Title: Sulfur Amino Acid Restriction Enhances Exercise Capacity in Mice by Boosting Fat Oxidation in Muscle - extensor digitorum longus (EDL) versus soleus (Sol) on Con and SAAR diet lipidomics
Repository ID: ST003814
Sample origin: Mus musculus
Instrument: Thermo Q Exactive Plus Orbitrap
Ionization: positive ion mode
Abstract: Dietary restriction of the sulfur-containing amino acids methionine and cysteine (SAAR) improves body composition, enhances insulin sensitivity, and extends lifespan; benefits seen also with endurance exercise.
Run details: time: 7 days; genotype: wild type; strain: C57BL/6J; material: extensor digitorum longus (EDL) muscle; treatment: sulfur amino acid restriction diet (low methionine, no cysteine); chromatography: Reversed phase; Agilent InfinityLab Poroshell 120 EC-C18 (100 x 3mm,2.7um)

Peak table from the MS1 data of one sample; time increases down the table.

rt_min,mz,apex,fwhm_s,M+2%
15.70,352.321,1.3e5,78,-
15.70,772.584,1.2e5,13,-
15.70,750.900,1.2e5,10,-
15.72,751.217,2.6e5,11,-
15.72,806.620,2.3e5,10,-
15.72,551.299,2.1e5,7,-
15.72,850.609,2.1e5,14,-
15.72,704.557,1.8e5,7,-
15.72,386.341,1.8e5,14,-
15.72,864.626,1.7e5,13,-
15.72,765.248,1.7e5,10,-
15.72,804.604,1.4e5,11,-
15.72,790.572,8.8e4,6,-
15.74,365.105,3.1e5,141,-
15.74,689.532,2.2e5,23,-
15.74,846.599,1.9e5,7,-
15.74,921.728,1.7e5,11,-
15.74,738.522,1.5e5,10,-
15.74,704.655,8.4e4,7,-
15.77,749.908,1.6e5,11,-
15.77,647.644,1.5e5,28,-
15.77,893.696,1.3e5,7,-
15.77,802.535,1.3e5,7,-
15.77,495.235,1.3e5,11,-
15.77,261.130,1.1e5,48,-
15.77,552.313,1.0e5,10,-
15.77,440.358,8.6e4,134,-
15.77,689.982,8.2e4,31,-
15.77,289.292,7.3e4,20,-
15.79,344.227,1.1e5,218,-
15.79,458.347,1.1e5,57,-
15.79,860.666,8.7e4,11,-
15.79,596.509,8.6e4,59,-
15.81,666.600,3.0e5,34,-
15.81,782.649,2.0e5,10,-
15.81,549.487,1.2e5,18,-
15.81,772.614,8.9e4,202,-
15.81,766.717,8.0e4,13,-
15.84,754.718,3.3e5,14,-
15.84,312.362,8.8e4,192,-
15.84,739.412,7.2e4,6,-
15.86,826.676,1.5e5,11,-
15.86,718.294,1.5e5,13,-
15.86,741.706,1.3e5,21,-
15.86,667.550,8.9e4,18,-
15.86,437.345,8.4e4,109,-
15.89,625.643,1.4e5,27,-
15.89,711.380,8.3e4,8,-
15.89,812.760,7.8e4,44,-
15.89,455.428,7.4e4,14,-
15.89,283.282,6.2e4,23,-
15.89,700.572,5.9e4,13,-
15.91,784.675,2.9e5,16,-
15.91,694.570,1.1e5,27,-
15.91,682.682,1.1e5,10,-
15.91,424.217,8.3e4,65,-
15.93,558.434,1.8e5,28,-
15.93,634.541,1.5e5,8,-
15.93,572.525,1.3e5,23,-
15.93,537.488,1.1e5,18,-
15.93,874.760,8.4e4,25,-
15.93,311.313,8.2e4,113,-
15.93,575.503,7.9e4,13,-
15.93,284.331,7.6e4,8,-
15.93,672.640,7.0e4,6,-
15.96,814.284,3.3e5,9,49
15.96,615.496,2.5e5,11,-
15.96,780.589,2.5e5,9,-
15.96,823.248,1.5e5,9,-
15.96,837.263,1.4e5,7,-
15.96,786.252,1.0e5,6,-
15.96,782.696,9.0e4,152,-
15.96,717.554,8.9e4,24,-
15.96,765.763,8.1e4,75,-
15.96,541.407,7.6e4,17,-
15.96,815.778,7.1e4,10,-
15.96,812.706,7.0e4,21,-
15.96,844.749,6.4e4,41,-
15.98,816.647,2.7e5,11,-
15.98,846.729,2.1e5,123,-
15.98,828.299,1.5e5,9,-
15.98,714.587,1.5e5,16,-
15.98,770.762,1.1e5,20,-
15.98,664.644,7.7e4,11,-
15.98,621.629,7.5e4,38,-
15.98,671.608,6.7e4,21,-
15.98,719.542,6.4e4,7,-
15.98,784.777,6.3e4,18,-
16.00,860.745,1.5e5,130,-
16.00,830.734,7.8e4,45,-
16.00,445.223,6.8e4,16,-
16.03,684.556,3.3e5,8,-
16.03,806.647,1.4e5,10,-
16.03,789.687,1.1e5,8,-
16.03,785.672,1.1e5,14,-
16.03,751.412,8.3e4,17,-
16.03,450.357,8.3e4,13,-
16.03,679.635,8.2e4,7,-
16.03,344.315,6.6e4,17,-
16.03,559.517,6.3e4,16,-
16.03,552.483,5.6e4,7,-
16.03,731.658,5.5e4,13,-
16.05,630.512,1.9e5,210,-
16.05,802.675,1.4e5,6,-
16.05,826.571,1.2e5,10,-
16.05,768.682,1.2e5,169,-
16.05,465.265,8.2e4,17,-
16.05,665.512,8.0e4,6,-
16.05,537.915,6.8e4,25,-
16.05,599.544,6.4e4,11,-
16.07,804.589,3.3e5,11,-
16.07,816.702,8.3e4,7,-
16.07,628.512,8.2e4,38,-
16.07,585.240,7.8e4,38,-
16.07,790.589,6.0e4,11,-
16.10,832.663,3.1e5,10,-
16.10,693.567,2.2e5,30,-
16.10,641.512,1.8e5,10,-
16.10,919.880,1.7e5,11,-
16.10,823.666,1.5e5,10,-
16.10,748.765,1.5e5,13,-
16.10,792.670,1.2e5,24,-
16.10,591.582,7.1e4,23,-
16.12,722.749,3.4e5,13,-
16.12,598.540,1.6e5,17,-
16.12,774.600,1.0e5,8,-
16.12,798.765,8.7e4,27,-
16.14,531.271,7.2e4,38,-
16.14,799.694,7.1e4,23,-
16.14,394.178,6.9e4,20,-
16.14,402.207,5.9e4,7,-
16.17,814.675,2.1e5,7,-
16.17,836.657,1.1e5,8,-
16.17,279.231,6.3e4,24,-
16.19,280.162,8.0e4,35,-
16.19,704.656,6.6e4,28,-
16.19,517.256,6.5e4,23,-
16.19,334.186,6.5e4,7,-
16.19,787.711,5.5e4,10,-
16.22,711.380,3.0e5,11,-
16.22,772.693,9.7e4,8,-
16.22,388.254,8.0e4,103,-
16.22,828.755,8.0e4,31,-
16.22,742.619,7.1e4,16,-
16.22,795.708,6.8e4,20,-
16.24,691.611,2.7e5,13,-
16.24,751.682,1.8e5,13,-
16.24,765.698,1.6e5,10,-
16.24,699.255,1.4e5,8,-
16.24,614.572,1.1e5,8,-
16.24,739.575,9.7e4,72,-
16.24,594.582,7.6e4,6,-
16.24,806.604,5.9e4,7,-
16.26,698.255,1.9e5,10,-
16.26,727.682,1.9e5,14,43
16.26,569.514,1.4e5,10,-
16.26,989.861,1.2e5,11,-
16.26,289.293,7.2e4,11,-
16.26,728.603,7.2e4,8,-
16.26,564.411,6.7e4,6,-
16.26,448.350,6.4e4,14,-
16.29,788.752,2.4e5,100,-
16.29,984.906,2.0e5,10,-
16.29,386.341,1.9e5,16,-
16.31,600.520,1.0e5,18,-
16.31,490.337,5.4e4,7,-
16.33,419.225,7.7e4,24,-
16.33,691.979,7.0e4,10,-
16.33,408.368,5.2e4,10,-
16.36,572.449,1.7e5,30,-
16.36,756.635,1.4e5,20,-
16.36,269.099,7.1e4,7,-
16.36,453.224,6.9e4,24,-
16.36,552.484,6.6e4,49,-
16.38,339.289,1.6e5,18,-
16.40,888.303,1.7e5,8,57
16.40,897.267,1.4e5,7,-
16.40,694.635,1.2e5,13,-
16.40,595.529,1.1e5,10,-
16.40,874.760,6.5e4,16,-
16.40,817.757,6.2e4,20,-
16.40,480.396,5.3e4,13,-
16.43,640.587,1.1e5,18,-
16.43,911.283,1.1e5,7,-
16.43,860.272,9.4e4,6,-
16.43,600.468,7.1e4,48,-
16.43,537.915,6.7e4,7,-
16.45,577.519,2.5e5,14,-
16.45,626.535,1.0e5,7,-
16.45,614.275,9.5e4,99,-
16.45,782.713,6.8e4,17,-
16.45,584.473,6.2e4,17,-
16.45,812.707,5.9e4,13,-
16.47,837.681,3.0e5,11,-
16.47,436.342,2.4e5,123,-
16.47,712.609,1.3e5,30,-
16.47,664.644,8.3e4,40,-
16.47,357.147,7.2e4,30,-
16.47,440.358,7.1e4,17,-
16.50,810.681,2.7e5,8,-
